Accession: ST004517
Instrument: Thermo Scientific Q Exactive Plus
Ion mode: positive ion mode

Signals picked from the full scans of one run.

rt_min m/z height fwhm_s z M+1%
0.73 216.0145 4.5e6 3 - -
0.74 258.8992 2.3e7 3 - -
0.74 242.9253 2.3e7 3 - -
0.74 274.8730 1.7e7 3 - -
0.74 213.0747 1.3e7 4 1 6
0.74 235.0567 9.4e6 3 - -
0.74 190.9118 9.3e6 3 - -
0.74 226.9514 9.2e6 3 - -
0.74 326.8865 6.6e6 3 - -
0.74 394.8738 5.7e6 3 - -
0.74 124.9225 5.6e6 3 - -
0.74 342.8604 5.5e6 3 - -
0.74 219.0828 5.5e6 4 - -
0.74 410.8476 5.4e6 3 - -
0.74 174.9380 4.5e6 3 - -
0.75 165.9877 6.2e6 2 - -
0.75 181.9615 5.4e6 2 - -
0.75 290.8470 4.9e6 2 - -
0.77 90.0549 1.1e7 2 - -
0.77 106.0498 1.1e7 3 - -
0.77 112.8956 8.4e6 2 - -
0.77 169.0584 5.2e6 2 - -
0.77 185.0323 5.2e6 2 - -
0.77 207.0143 5.2e6 2 - -
0.78 104.1068 1.7e8 3 1 6
0.78 134.1174 9.7e6 3 1 6
0.78 439.0374 5.3e6 4 - -
0.79 381.0787 2.0e8 4 1 14
0.79 707.2203 3.8e7 3 1 28
0.79 148.0603 3.5e7 3 1 4
0.79 162.1123 3.4e7 3 1 8
0.79 402.1713 2.2e7 3 1 15
0.79 723.1942 1.8e7 3 1 27
0.79 432.1705 1.4e7 3 1 20
0.79 490.1757 1.4e7 3 1 19
0.79 462.1809 1.3e7 3 1 17
0.79 449.0661 8.9e6 4 1 14
0.79 148.0425 8.8e6 4 - -
0.79 465.0400 5.3e6 3 1 14
0.80 365.1050 1.6e8 4 1 13
0.80 118.0860 1.2e8 4 - -
0.80 360.1496 9.8e7 4 1 13
0.80 132.0766 6.4e7 5 1 4
0.80 177.1344 1.6e7 3 - -
0.80 130.0498 1.3e7 5 1 6
0.80 325.1125 1.1e7 7 1 14
0.80 448.1654 7.8e6 4 1 18
0.80 702.2650 6.3e6 3 1 29
0.80 418.1549 5.9e6 4 1 19
0.80 476.1602 5.7e6 4 1 17
0.80 84.0445 5.1e6 4 1 5
0.80 203.0523 5.0e6 4 - -
0.82 116.0704 3.1e7 5 - -
0.82 147.0763 1.3e7 5 1 5
0.82 293.0976 6.5e6 4 1 9
0.82 106.0497 6.2e6 2 - -
0.82 134.0445 4.7e6 4 - -
0.82 191.1248 4.7e6 4 - -
0.83 363.0682 8.1e6 5 1 11
0.83 347.0944 4.6e6 5 1 13
0.85 146.1174 9.4e7 3 1 7
0.85 182.0810 7.5e7 3 1 9
0.85 114.0661 3.6e7 3 1 4
0.85 188.1755 3.5e7 3 1 9
0.85 160.1331 3.2e7 4 1 8
0.85 144.1018 2.9e7 3 1 6
0.85 230.1862 2.0e7 2 1 12
0.85 146.1650 1.6e7 3 - -
0.85 173.1144 1.6e7 3 1 7
0.85 101.0596 1.6e7 4 1 5
0.85 137.0457 1.3e7 2 1 4
0.85 203.1024 1.2e7 4 1 7
0.85 136.0756 1.2e7 3 1 8
0.85 187.1075 1.2e7 2 1 9
0.85 119.0895 1.1e7 5 1 8
0.85 100.0756 1.1e7 4 1 6
0.85 203.1501 1.1e7 3 1 6
0.85 217.1182 1.0e7 2 1 9
0.85 460.2015 9.4e6 5 1 18
0.85 244.1654 8.6e6 3 1 11
0.85 230.1134 8.1e6 5 1 11
0.85 173.0920 7.5e6 4 1 8
0.85 284.0986 7.4e6 2 1 11
0.85 272.1714 7.0e6 3 1 13
0.85 112.0504 6.9e6 3 - -
0.85 113.0344 5.9e6 6 1 4
0.85 202.1911 5.4e6 2 - -
0.85 231.0974 5.4e6 4 - -
0.85 145.1334 5.3e6 5 1 6
0.85 205.0818 5.2e6 4 1 9
0.85 303.1408 4.9e6 3 - -
0.87 150.0582 4.0e7 3 1 5
0.87 165.0545 1.3e7 3 1 10
0.87 133.0316 1.1e7 3 - -
0.87 524.1964 8.6e6 3 1 26
0.90 229.1545 1.9e7 5 1 10
0.90 205.1181 5.5e6 5 - -
0.92 219.1338 1.4e7 7 1 9
0.92 175.1076 7.3e6 5 1 7
0.92 233.1129 6.9e6 5 1 9
0.92 247.1286 6.4e6 7 1 11
0.93 132.1016 3.3e8 5 1 0
0.93 133.1050 2.2e7 5 1 2
0.93 474.2171 1.3e7 5 1 21
0.93 215.1389 1.0e7 7 1 12
0.94 86.0965 9.3e7 3 1 6
0.97 86.0964 5.9e7 3 1 9
1.20 118.0861 3.5e7 6 - -
1.26 342.1391 7.5e6 4 1 12
1.27 118.0861 5.2e8 2 1 6
1.27 150.0582 4.2e8 3 1 5
1.27 133.0316 1.1e8 3 1 5
1.27 187.1076 8.0e7 3 1 8
1.27 124.0392 6.9e7 3 1 6
1.27 217.1183 6.5e7 2 1 9
1.27 137.0457 5.3e7 2 1 5
1.27 160.1331 5.1e7 3 1 8
1.27 145.1335 4.6e7 3 1 6
1.27 219.1339 3.6e7 3 1 9
1.27 153.0406 3.3e7 2 1 5
1.27 203.1024 3.3e7 3 1 9
1.27 113.0344 2.4e7 3 1 5
1.27 229.1546 2.4e7 3 1 12
1.27 230.1862 2.2e7 2 1 10
1.27 244.1291 2.1e7 3 1 9
1.27 139.0501 2.1e7 3 1 6
1.27 173.0920 1.9e7 3 1 6
1.27 230.1135 1.9e7 3 1 9
1.27 212.1392 1.9e7 2 1 10
1.27 231.0975 1.8e7 3 1 10
1.27 227.1025 1.8e7 3 1 11
1.27 112.0504 1.5e7 3 - -
1.27 166.0723 1.5e7 2 1 7
1.27 116.0705 1.5e7 3 1 5
1.27 245.1131 1.4e7 3 1 12
1.27 141.0657 1.3e7 3 1 7
1.27 247.1287 1.3e7 3 1 8
1.27 189.1232 1.2e7 3 1 8
1.27 130.0862 1.0e7 3 - -
1.27 269.1606 1.0e7 2 1 9
1.27 136.0617 9.3e6 3 - -
1.27 169.0355 8.6e6 3 - -
1.27 244.0927 8.5e6 3 1 13
1.27 272.1715 8.3e6 3 - -
1.27 246.1447 7.0e6 3 1 9
1.27 175.1076 6.6e6 3 - -
1.27 226.1185 5.8e6 2 - -
1.27 173.1397 5.7e6 2 - -
1.27 102.0549 5.7e6 3 - -
1.27 474.1634 5.6e6 2 - -
1.27 128.1068 5.4e6 3 - -
1.27 130.0498 5.4e6 5 1 5
1.27 442.1914 4.6e6 3 1 21
1.28 213.1232 1.0e7 11 1 12
1.35 91.0541 7.1e6 3 1 7
1.35 120.0806 5.1e6 5 - -
1.36 182.0809 3.9e8 5 1 10
1.36 165.0545 7.0e7 5 1 9
1.36 136.0755 6.3e7 5 1 8
1.36 268.1037 3.2e7 4 1 10
1.36 123.0439 2.3e7 5 1 5
1.36 119.0490 1.2e7 5 1 8
1.36 147.0439 1.1e7 5 1 11
1.36 247.1286 9.8e6 4 1 11
1.37 233.1494 1.2e7 4 1 10
1.39 205.1181 3.4e7 4 1 8
1.39 86.0964 7.4e6 2 - -
1.41 159.1491 1.6e7 5 1 9
1.44 232.1290 5.9e6 4 1 10
1.46 442.2277 6.1e6 5 1 20
1.46 189.1231 4.6e6 4 1 10
1.48 86.0965 2.7e8 2 1 0
1.48 284.0986 3.5e7 5 1 9
1.48 152.0566 1.4e7 6 1 5
1.49 86.0965 2.9e8 5 1 0
1.49 87.0998 1.7e7 5 1 2
1.49 328.1361 5.5e6 6 1 10
1.50 137.0456 2.8e7 6 1 5
1.50 269.0878 1.2e7 6 1 10
1.51 219.1338 5.6e7 5 1 10
1.51 175.1076 2.7e7 5 1 8
1.55 86.0602 6.4e6 6 1 4
1.57 233.1131 2.2e7 5 1 9
1.58 247.1287 2.5e7 5 1 11
1.58 229.1182 1.0e7 5 1 10
1.59 120.0807 1.0e7 31 1 8
1.59 132.0976 5.5e6 8 - -
1.62 132.1017 9.9e8 8 1 7
1.62 86.0965 2.3e8 8 1 0
1.64 442.2276 6.6e6 6 1 21
1.64 261.1443 4.5e6 6 1 14
1.65 268.1037 5.5e6 6 1 11
1.67 166.0862 2.0e7 34 1 10
1.72 137.0457 1.2e7 9 - -
1.76 203.1390 6.8e6 6 1 9
1.76 215.1391 6.6e6 6 1 10
1.83 151.0964 6.3e6 8 1 6
1.85 189.1232 4.7e6 10 1 8
1.88 88.0758 1.9e7 3 - -
1.89 88.0757 2.4e7 6 - -
1.96 88.0757 4.8e7 7 - -
2.04 88.0757 6.5e7 6 - -
2.10 88.0757 7.1e7 4 1 0
2.11 100.0756 6.2e6 14 - -
2.22 100.0756 8.6e6 6 - -
2.33 217.1547 3.5e7 6 1 11
2.35 101.0789 1.0e7 6 - -
2.37 297.1080 8.2e6 6 1 14
2.39 100.0755 2.3e8 4 - -
2.39 120.0806 2.6e7 4 - -
2.47 114.0913 5.1e6 63 - -
2.48 215.1390 1.9e7 34 1 10
2.51 120.0806 9.1e7 7 - -
2.52 100.0755 3.1e8 9 - -
2.53 103.0541 7.1e6 8 - -
2.59 100.0755 4.4e8 3 1 0
2.60 199.1439 1.3e7 11 1 10
2.62 100.0756 4.5e8 4 1 6
2.67 100.0757 1.5e8 3 - -
2.70 166.0862 5.4e8 9 1 10
2.70 120.0807 2.8e8 9 1 0
2.70 121.0840 2.4e7 9 1 3
2.70 103.0541 1.8e7 9 1 9
2.70 131.0491 5.8e6 9 1 10
2.76 219.1339 1.4e7 7 1 9
2.77 100.0756 3.8e7 9 - -
2.95 246.1448 5.3e6 7 1 10
3.10 114.0913 7.8e6 31 - -
3.19 114.0913 8.3e6 5 - -
3.21 233.1497 2.0e7 6 1 11
3.22 189.1233 1.9e7 7 1 9
3.22 219.1341 6.9e6 6 1 9
3.36 247.1288 1.7e7 7 1 11
3.38 261.1444 1.4e7 7 1 12
3.39 195.1226 1.7e7 11 1 8
3.40 240.1805 8.1e6 10 1 10
3.42 220.1181 8.0e6 10 1 9
3.44 114.0913 9.3e6 15 - -
3.59 114.0913 1.2e7 9 - -
3.71 189.1233 1.6e7 6 1 8
3.72 233.1497 5.2e6 5 1 10
3.77 114.0913 1.6e7 12 - -
3.80 229.1548 1.6e7 7 1 12
3.84 247.1287 2.4e7 6 1 10
3.84 247.1116 5.0e6 19 1 10
3.93 261.1446 7.4e6 5 1 11
3.94 279.1340 2.2e7 7 1 15
3.94 114.0913 1.9e7 10 - -
4.06 231.1704 3.3e7 5 1 12
4.30 114.0914 2.6e7 19 - -
4.40 231.1703 3.6e7 5 1 11
4.48 239.1489 6.1e7 5 1 11
4.48 256.1754 2.3e7 5 1 11
4.48 284.2067 1.3e7 7 1 13
4.53 205.0971 2.9e8 5 1 12
4.53 188.0705 1.7e8 5 1 11
4.53 409.1867 1.4e7 4 1 23
4.53 146.0600 5.2e6 5 1 7
4.53 159.0917 4.6e6 5 1 9
4.55 253.1282 4.9e6 4 1 10
4.55 270.1547 4.8e6 4 1 9
4.56 114.0913 3.2e7 19 1 7
4.57 229.1547 1.3e8 11 1 12
4.68 281.1133 2.3e7 4 1 14
4.75 262.1187 7.7e6 4 1 13
4.76 295.1290 7.0e6 4 1 15
4.79 114.0914 3.5e7 6 1 7
4.83 231.1706 1.1e7 4 1 12
4.90 114.0914 4.1e7 6 - -
4.95 314.1810 7.7e6 6 1 11
5.04 300.2016 6.2e7 5 1 14
5.04 283.1751 3.4e7 5 1 13
5.04 328.2329 9.8e6 7 1 15
5.04 223.1177 5.6e6 6 1 9
5.09 114.0913 4.8e7 12 - -
5.13 314.1810 9.4e6 3 1 14
5.15 114.0914 5.1e7 3 1 7
5.15 265.1548 4.9e6 4 1 15
5.24 114.0914 5.3e7 9 1 0
5.29 245.1860 1.5e7 4 1 13
5.33 360.2129 5.2e6 4 1 17
5.37 130.1591 1.7e7 4 1 8
5.48 344.2280 7.9e7 5 1 16
5.48 327.2014 2.0e7 5 1 15
5.49 372.2592 7.3e6 5 1 17
5.53 320.1243 1.3e7 4 1 15
5.54 263.1391 2.3e7 31 1 15
5.54 334.1398 5.2e6 4 1 17
5.54 346.1974 5.0e6 4 1 16
5.59 358.2071 1.1e7 3 1 15
5.61 180.0656 6.1e6 4 1 9
5.61 270.1497 5.9e6 4 1 14
5.61 105.0335 5.1e6 4 1 7
5.66 265.1183 3.4e7 4 1 14
5.69 284.1705 8.6e6 4 1 12
5.72 245.1861 2.1e7 4 1 12
5.84 402.2334 9.0e6 8 - -
5.86 388.2541 7.9e7 4 1 18
5.86 371.2277 1.5e7 4 1 18
5.86 416.2853 4.8e6 3 1 19
6.12 358.2435 5.1e6 4 1 16
6.20 432.2802 8.0e7 4 1 20
6.20 415.2537 1.4e7 4 1 20
6.20 328.1966 1.3e7 4 1 14
6.21 302.1500 2.3e7 10 1 17
6.32 446.2595 9.5e6 4 1 21
6.41 114.0913 1.8e7 12 - -
6.49 476.3061 6.4e7 4 1 22
6.49 459.2797 1.3e7 3 1 22
6.49 490.2854 7.6e6 7 1 22
6.61 372.2228 8.7e6 4 1 17
6.66 114.0913 1.7e7 7 - -
6.75 520.3323 5.8e7 4 1 25
6.75 503.3059 1.1e7 4 1 24
6.76 534.3116 7.3e6 7 1 24
6.89 114.0913 1.6e7 17 - -
6.97 416.2489 7.4e6 3 1 18
7.00 564.3588 5.0e7 3 1 28
7.00 547.3320 1.0e7 3 1 25
7.01 578.3382 5.9e6 10 1 27
7.06 114.0913 1.5e7 38 - -
7.21 608.3846 4.6e7 4 1 30
7.21 296.1830 9.8e6 3 2 29
7.21 304.6962 7.3e6 3 2 28
7.21 591.3582 7.0e6 4 1 27
7.21 313.2094 4.6e6 3 2 26
7.24 622.3641 5.7e6 10 1 29
7.26 460.2749 5.7e6 4 1 21
7.42 652.4109 2.8e7 4 1 32
7.42 335.2225 2.8e7 4 2 32
7.42 326.7094 2.0e7 4 2 31
7.42 318.1962 1.6e7 4 2 32
7.54 504.3010 4.8e6 4 1 23
7.60 357.2357 5.1e7 4 2 34
7.60 348.7226 2.9e7 4 2 33
7.60 696.4372 1.8e7 4 1 33
7.61 340.2094 2.0e7 4 2 32
7.73 364.2253 7.4e6 9 2 34
7.79 379.2486 5.8e7 4 2 36
7.79 370.7356 3.3e7 4 2 35
7.79 362.2222 2.1e7 4 2 35
7.79 740.4630 1.2e7 4 1 36
7.79 548.3271 5.1e6 3 1 27
7.91 386.2383 8.9e6 9 2 37
7.95 401.2616 6.3e7 4 2 38
7.95 392.7484 3.6e7 3 2 39
7.95 384.2352 2.2e7 3 2 36
7.95 784.4889 7.3e6 4 1 37
7.97 114.0913 1.3e7 3 - -
8.07 114.0913 1.3e7 66 - -
8.07 408.2514 9.3e6 10 2 39
8.07 360.1652 7.3e6 4 1 18
8.11 423.2745 6.7e7 4 2 40
8.11 414.7614 3.4e7 4 2 40
8.11 406.2482 1.8e7 4 2 41
8.11 828.5149 6.3e6 3 1 42
8.22 430.2646 9.4e6 9 2 42
8.24 445.2878 5.8e7 4 2 43
8.24 436.7747 3.4e7 4 2 43
8.24 428.2615 1.8e7 4 2 43
8.36 452.2775 9.4e6 9 2 43
8.39 467.3007 5.7e7 4 2 45
8.39 458.7876 3.0e7 4 2 45
8.39 450.2744 1.6e7 4 2 43
8.39 404.1912 1.0e7 4 1 19
8.48 474.2905 8.1e6 9 2 50
8.51 489.3138 5.1e7 4 2 50
8.51 480.8007 2.9e7 3 2 48
8.51 472.2876 1.7e7 3 2 46
8.52 98.9841 5.2e6 3 - -
8.54 218.2115 6.1e6 3 1 12
8.59 183.0780 1.0e8 5 1 6
8.59 98.9841 1.8e7 3 - -
8.59 155.0467 1.2e7 5 1 4
8.61 496.3034 8.3e6 9 2 50
8.63 494.3005 1.3e7 4 2 50
8.64 511.3268 5.2e7 4 2 49
8.64 502.8137 2.4e7 4 2 49
8.64 448.2174 1.2e7 5 1 23
8.73 393.2462 4.8e6 4 2 33
8.75 533.3401 4.4e7 3 2 51
8.75 524.8269 2.4e7 3 2 52
8.75 319.1653 2.0e7 4 1 19
8.75 516.3137 1.4e7 3 2 50
8.75 518.3168 8.1e6 8 2 51
8.85 555.3534 4.2e7 4 2 56
8.85 546.8399 2.0e7 4 2 54
8.85 538.3268 1.2e7 4 2 53
8.85 540.3298 7.9e6 7 2 50
8.87 492.2437 1.3e7 4 1 25
8.96 577.3664 3.4e7 4 2 58
8.96 568.8533 1.7e7 3 2 58
8.96 560.3401 1.0e7 4 2 56
8.96 562.3432 6.9e6 7 2 52
9.02 437.2726 4.5e6 3 2 47
9.03 319.1654 2.2e7 4 1 18
9.06 536.2697 1.1e7 5 1 27
9.07 599.3795 3.0e7 4 2 58
9.07 590.8663 1.4e7 3 2 58
9.07 582.3530 8.1e6 3 2 59
